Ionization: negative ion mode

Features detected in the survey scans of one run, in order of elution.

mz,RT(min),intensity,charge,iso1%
132.992,16.96,7.1e0,-,-
685.505,16.97,1.3e1,-,-
485.290,16.98,3.1e1,-,-
679.409,16.98,3.0e1,-,-
719.429,16.99,3.7e1,-,-
781.453,16.99,1.5e1,-,-
438.349,17.00,2.3e1,-,-
168.987,17.00,7.6e0,-,-
667.520,17.01,2.3e1,-,-
709.547,17.01,1.8e1,-,-
859.554,17.01,1.3e1,-,-
160.921,17.01,9.1e0,-,-
682.515,17.01,7.1e0,-,-
114.934,17.01,2.2e1,-,-
639.461,17.01,1.6e1,-,-
569.425,17.01,1.3e1,-,-
902.676,17.02,1.2e1,-,-
118.930,17.02,1.2e1,-,-
523.358,17.02,1.1e1,-,-
180.845,17.02,8.1e0,-,-
713.181,17.03,3.1e1,-,-
132.902,17.03,2.1e1,-,-
102.930,17.03,1.3e1,-,-
123.900,17.03,9.1e0,-,-
806.633,17.04,3.5e1,-,-
242.175,17.04,3.1e1,-,-
184.865,17.04,2.3e1,-,-
759.621,17.04,2.3e1,-,-
162.841,17.04,2.1e1,-,-
132.870,17.04,2.1e1,-,-
542.426,17.04,7.1e0,-,-
586.373,17.05,1.6e1,-,-
499.368,17.05,7.1e0,-,-
201.859,17.06,4.4e1,-,-
118.901,17.06,4.1e1,-,-
681.525,17.06,2.4e1,-,-
926.229,17.06,2.2e1,-,-
150.893,17.06,1.4e1,-,-
383.716,17.06,7.1e0,-,-
700.500,17.06,2.7e1,-,-
709.555,17.06,2.3e1,-,-
102.935,17.06,1.7e1,-,-
183.855,17.06,7.1e0,-,-
452.417,17.07,4.0e1,-,-
684.500,17.07,1.9e1,-,-
222.844,17.07,1.7e1,-,-
236.820,17.08,3.1e1,-,-
198.860,17.08,2.0e1,-,-
438.338,17.08,1.6e1,-,-
425.112,17.08,1.2e1,-,-
457.306,17.08,6.1e0,-,-
714.180,17.09,1.2e1,-,-
184.861,17.10,2.5e1,-,-
486.287,17.11,1.2e1,-,-
1120.858,17.11,7.1e0,-,-
527.376,17.12,8.1e0,-,-
407.268,17.13,2.0e1,-,-
760.613,17.13,1.7e1,-,-
523.363,17.13,1.3e1,-,-
766.577,17.13,1.0e1,-,-
555.420,17.14,6.2e0,-,-
325.186,17.15,3.2e1,-,-
759.619,17.15,1.7e1,-,-
118.934,17.16,1.5e1,-,-
915.663,17.17,1.7e1,-,-
572.425,17.17,2.2e1,-,-
765.588,17.17,2.0e1,-,-
125.927,17.17,1.4e1,-,-
145.926,17.17,1.1e1,-,-
705.474,17.17,9.1e0,-,-
806.620,17.18,4.5e1,-,-
135.897,17.19,3.5e1,-,-
184.866,17.20,2.6e1,-,-
653.488,17.20,2.4e1,-,-
901.669,17.20,1.7e1,-,-
293.184,17.20,1.5e1,-,-
135.893,17.21,4.0e1,-,-
691.535,17.21,3.6e1,-,-
162.841,17.22,1.2e1,-,-
235.826,17.23,1.9e1,-,-
760.628,17.23,1.6e1,-,-
926.249,17.23,1.8e1,-,-
150.889,17.23,1.5e1,-,-
1001.247,17.23,1.4e1,-,-
125.930,17.23,1.1e1,-,-
818.539,17.23,6.1e0,-,-
527.441,17.24,3.1e1,-,-
407.275,17.24,1.9e1,-,-
727.496,17.24,1.1e1,-,-
223.838,17.24,8.1e0,-,-
683.495,17.25,2.9e1,-,-
713.186,17.25,2.9e1,-,-
599.412,17.26,1.5e1,-,-
915.681,17.26,9.1e0,-,-
263.165,17.27,2.3e1,-,-
1180.873,17.27,8.1e0,-,-
925.234,17.28,3.7e1,-,-
201.856,17.28,3.0e1,-,-
407.260,17.28,8.8e0,-,-
700.502,17.28,2.6e1,-,-
692.533,17.28,2.5e1,-,-
235.819,17.28,2.2e1,-,-
806.634,17.29,3.8e1,-,-
325.184,17.29,2.8e1,-,-
637.143,17.29,1.5e1,-,-
132.869,17.29,1.4e1,-,-
195.812,17.29,9.1e0,-,-
466.344,17.30,3.1e1,-,-
495.329,17.30,2.4e1,-,-
1337.985,17.30,4.1e0,-,-
681.535,17.31,4.2e1,-,-
222.841,17.31,2.3e1,-,-
407.274,17.32,1.8e1,-,-
325.188,17.33,2.3e1,-,-
759.612,17.34,2.5e1,-,-
572.433,17.34,1.9e1,-,-
1198.940,17.34,6.1e0,-,-
682.542,17.34,2.6e1,-,-
920.660,17.34,1.2e1,-,-
198.858,17.35,1.9e1,-,-
723.575,17.35,1.8e1,-,-
637.165,17.35,1.3e1,-,-
197.811,17.36,1.8e1,-,-
714.175,17.36,1.7e1,-,-
719.577,17.36,1.2e1,-,-
859.621,17.36,1.1e1,-,-
712.529,17.36,5.9e0,-,-
691.546,17.37,3.1e1,-,-
182.985,17.37,1.5e1,-,-
135.895,17.38,4.3e1,-,-
368.977,17.38,1.2e1,-,-
160.849,17.38,1.0e1,-,-
807.639,17.39,3.1e1,-,-
349.238,17.39,1.4e1,-,-
437.341,17.39,2.3e1,-,-
198.866,17.39,2.0e1,-,-
102.931,17.39,1.7e1,-,-
293.175,17.39,1.7e1,-,-
699.509,17.40,4.5e1,-,-
887.688,17.40,9.7e0,-,-
806.616,17.41,4.6e1,-,-
118.902,17.41,3.3e1,-,-
218.826,17.42,3.8e1,-,-
135.898,17.43,4.2e1,-,-
925.212,17.43,3.1e1,-,-
764.571,17.44,3.3e1,-,-
713.173,17.44,2.9e1,-,-
407.273,17.45,1.8e1,-,-
743.136,17.45,1.1e1,-,-
888.638,17.45,1.0e1,-,-
668.527,17.45,1.5e1,-,-
761.637,17.45,1.1e1,-,-
759.620,17.46,3.3e1,1,44
479.340,17.46,2.5e1,-,-
572.422,17.46,2.1e1,-,-
237.812,17.46,8.7e0,-,-
263.165,17.47,2.5e1,-,-
182.988,17.47,1.5e1,-,-
150.894,17.47,1.4e1,-,-
637.157,17.47,1.2e1,-,-
218.827,17.48,4.5e1,-,-
485.285,17.48,3.7e1,-,-
195.812,17.48,1.5e1,-,-
796.573,17.48,7.3e0,-,-
667.514,17.50,4.1e1,-,-
201.858,17.50,3.4e1,-,-
339.202,17.50,1.9e1,-,-
150.891,17.50,1.6e1,-,-
120.895,17.50,1.3e1,-,-
292.785,17.50,7.1e0,-,-
915.654,17.51,2.8e1,-,-
917.688,17.52,1.9e1,-,-
886.688,17.52,1.8e1,-,-
137.895,17.52,1.7e1,-,-
738.593,17.52,1.2e1,-,-
695.541,17.53,4.4e1,-,-
114.933,17.53,1.9e1,-,-
888.664,17.53,1.2e1,-,-
178.847,17.53,1.1e1,-,-
236.820,17.54,2.8e1,-,-
741.516,17.54,1.6e1,-,-
423.345,17.54,9.1e0,-,-
293.183,17.55,1.2e1,-,-
162.836,17.55,1.1e1,-,-
714.494,17.55,9.1e0,-,-
699.492,17.56,2.6e1,-,-
120.898,17.56,1.5e1,-,-
925.233,17.56,2.7e1,-,-
479.345,17.56,1.9e1,-,-
201.858,17.57,2.9e1,-,-
696.554,17.57,2.3e1,-,-
760.602,17.57,1.8e1,-,-
727.492,17.57,1.3e1,-,-
599.390,17.57,8.1e0,-,-
127.897,17.59,1.9e1,-,-
919.670,17.59,1.2e1,-,-
198.833,17.60,2.5e1,-,-
765.570,17.60,1.9e1,-,-
871.639,17.61,8.1e0,-,-
212.836,17.61,3.0e1,-,-
225.799,17.61,2.5e1,-,-
325.184,17.61,2.4e1,-,-
219.871,17.61,9.5e0,-,-
685.528,17.62,2.7e1,-,-
495.327,17.62,1.2e1,-,-
691.529,17.63,3.8e1,-,-
136.864,17.63,2.9e1,-,-
686.528,17.63,2.0e1,-,-
139.941,17.63,8.4e0,-,-
529.425,17.64,4.4e1,1,33
697.501,17.64,3.2e1,-,-
473.268,17.65,2.1e1,-,-
178.845,17.65,9.2e0,-,-
901.656,17.66,1.3e1,-,-
102.956,17.66,1.0e1,-,-
263.170,17.67,2.3e1,-,-
139.949,17.67,1.2e1,-,-
764.569,17.67,3.1e1,-,-
885.670,17.67,1.5e1,-,-
901.678,17.68,2.0e1,-,-
723.588,17.68,2.0e1,-,-
102.932,17.68,1.6e1,-,-
872.650,17.68,7.1e0,-,-
807.623,17.69,3.4e1,-,-
141.928,17.69,1.2e1,-,-
700.494,17.70,2.0e1,-,-
123.904,17.71,4.2e1,-,-
201.856,17.72,2.5e1,-,-
466.340,17.72,2.0e1,-,-
916.658,17.72,1.5e1,-,-
714.496,17.72,9.3e0,-,-
119.945,17.72,7.4e0,-,-
925.245,17.74,2.2e1,-,-
808.619,17.74,1.9e1,-,-
713.180,17.75,2.4e1,-,-
789.222,17.75,1.0e1,-,-
263.166,17.76,2.5e1,-,-
1337.974,17.76,6.1e0,-,-
692.534,17.77,1.6e1,-,-
102.953,17.77,8.6e0,-,-
918.656,17.78,9.1e0,-,-
871.668,17.78,1.3e1,-,-
695.548,17.79,2.8e1,-,-
208.832,17.85,4.5e1,-,-
239.802,17.87,3.3e1,-,-
129.870,17.87,3.2e1,-,-
118.900,17.87,2.8e1,-,-
165.843,17.88,2.9e1,-,-
161.847,17.89,4.4e1,-,-
137.011,17.89,3.1e1,-,-
233.781,17.89,2.5e1,-,-
124.892,17.89,2.1e1,-,-
114.940,17.90,1.6e1,-,-
206.825,17.91,3.8e1,-,-
135.904,17.91,3.7e1,-,-
122.895,17.91,3.1e1,-,-
205.843,17.91,1.4e1,-,-
163.844,17.92,4.5e1,-,-
482.684,17.92,2.8e1,-,-
254.829,17.92,2.6e1,-,-
550.651,17.92,2.4e1,-,-
825.494,17.92,2.0e1,-,-
252.833,17.93,4.5e1,-,-
230.869,17.93,2.0e1,-,-
134.878,17.94,4.6e1,-,-
679.599,17.94,2.4e1,-,-
699.643,17.94,2.1e1,-,-
774.562,17.94,2.1e1,-,-
274.863,17.94,1.7e1,-,-
316.801,17.94,1.5e1,-,-
379.775,17.94,3.3e1,-,-
410.758,17.94,2.9e1,-,-
661.606,17.94,2.5e1,-,-
521.728,17.95,3.1e1,-,-
492.707,17.95,2.9e1,-,-
673.608,17.95,2.8e1,-,-
508.718,17.95,2.8e1,-,-
183.015,17.95,1.7e1,-,-
694.578,17.95,1.5e1,-,-
459.752,17.96,3.0e1,-,-
129.880,17.96,2.7e1,-,-
790.527,17.96,2.3e1,-,-
845.544,17.96,2.3e1,-,-
504.720,17.96,2.3e1,-,-
443.748,17.96,2.2e1,-,-
708.594,17.96,2.1e1,-,-
578.706,17.96,2.0e1,-,-
319.794,17.96,1.9e1,-,-
433.733,17.96,1.3e1,-,-
560.689,17.97,4.1e1,-,-
687.618,17.97,3.6e1,-,-
697.612,17.97,2.9e1,-,-
103.921,17.97,2.9e1,-,-
778.560,17.97,2.0e1,-,-
843.513,17.97,1.8e1,-,-
641.632,17.97,1.8e1,-,-
188.897,17.97,1.4e1,-,-
326.832,17.98,3.6e1,-,-
421.795,17.98,3.2e1,-,-
800.553,17.98,3.1e1,-,-
582.704,17.98,3.1e1,-,-
117.936,17.98,2.6e1,-,-
628.653,17.98,2.3e1,-,-
186.878,17.98,2.2e1,-,-
171.876,17.98,2.1e1,-,-
162.935,17.98,2.0e1,-,-
538.711,17.98,1.9e1,-,-
191.930,17.98,1.6e1,-,-
245.804,17.98,1.6e1,-,-
542.700,17.98,1.5e1,-,-
642.629,17.99,3.8e1,-,-
706.608,17.99,3.1e1,-,-
703.617,17.99,2.6e1,-,-
691.619,17.99,2.2e1,-,-
255.839,17.99,2.2e1,-,-
101.942,17.99,2.1e1,-,-
526.715,17.99,1.8e1,-,-
379.786,18.00,3.9e1,-,-
554.713,18.00,3.4e1,-,-
207.839,18.00,3.2e1,-,-
182.897,18.00,3.2e1,-,-
208.836,18.00,3.1e1,-,-
571.696,18.00,2.5e1,-,-
497.717,18.00,1.8e1,-,-
100.955,18.00,9.9e0,-,-
687.639,18.00,3.5e1,-,-
435.727,18.00,2.7e1,-,-
190.876,18.00,2.4e1,-,-
710.584,18.00,1.7e1,-,-
347.795,18.01,2.1e1,-,-
642.648,18.02,4.5e1,-,-
414.760,18.02,3.1e1,-,-
363.793,18.02,2.7e1,-,-
264.869,18.02,2.0e1,-,-
100.932,18.02,1.8e1,-,-
138.903,18.02,1.7e1,-,-
639.649,18.02,1.5e1,-,-
817.519,18.02,1.4e1,-,-
772.595,18.03,1.1e1,-,-
658.642,18.04,3.9e1,-,-
188.931,18.04,1.8e1,-,-
627.638,18.04,1.5e1,-,-
752.562,18.04,1.1e1,-,-
537.715,18.05,3.4e1,-,-
625.645,18.05,2.3e1,-,-
722.585,18.05,1.6e1,-,-
117.929,18.05,1.4e1,-,-
599.713,18.05,1.3e1,-,-
105.939,18.05,1.0e1,-,-
531.694,18.06,2.6e1,-,-
524.704,18.06,1.3e1,-,-
416.784,18.06,1.1e1,-,-
742.567,18.07,1.6e1,-,-
411.772,18.07,7.9e0,-,-
642.624,18.08,3.0e1,-,-
652.644,18.08,2.2e1,-,-
728.587,18.08,1.8e1,-,-
671.647,18.09,3.4e1,-,-
556.685,18.09,2.0e1,-,-
703.629,18.09,1.7e1,-,-
335.801,18.09,1.7e1,-,-
628.597,18.09,1.1e1,-,-
408.792,18.10,2.7e1,-,-
291.808,18.10,1.4e1,-,-
264.866,18.10,1.2e1,-,-
344.871,18.10,8.1e0,-,-
478.705,18.11,1.3e1,-,-
305.858,18.11,1.4e1,-,-
619.641,18.11,9.1e0,-,-
145.880,18.11,8.1e0,-,-
137.007,18.12,4.5e1,-,-
554.711,18.12,2.0e1,-,-
101.938,18.12,1.3e1,-,-
531.721,18.13,1.5e1,-,-
215.866,18.13,1.4e1,-,-
574.693,18.13,1.4e1,-,-
541.711,18.14,3.9e1,-,-
152.897,18.14,2.3e1,-,-
116.932,18.14,2.1e1,-,-
679.638,18.14,1.5e1,-,-
523.724,18.15,1.4e1,-,-
130.892,18.15,1.1e1,-,-
180.900,18.16,1.5e1,-,-
171.876,18.16,9.1e0,-,-
581.668,18.16,6.1e0,-,-
501.704,18.16,5.1e0,-,-
347.799,18.17,1.6e1,-,-
586.729,18.17,1.1e1,-,-
726.602,18.17,1.0e1,-,-
412.771,18.17,8.1e0,-,-
162.983,18.18,8.1e0,-,-
352.849,18.20,3.1e1,-,-
525.714,18.20,2.6e1,-,-
445.751,18.20,4.1e0,-,-
364.800,18.21,2.2e1,-,-
150.914,18.21,9.1e0,-,-
584.703,18.21,8.1e0,-,-
482.774,18.21,6.0e0,-,-
672.594,18.21,5.1e0,-,-
152.899,18.22,3.2e1,-,-
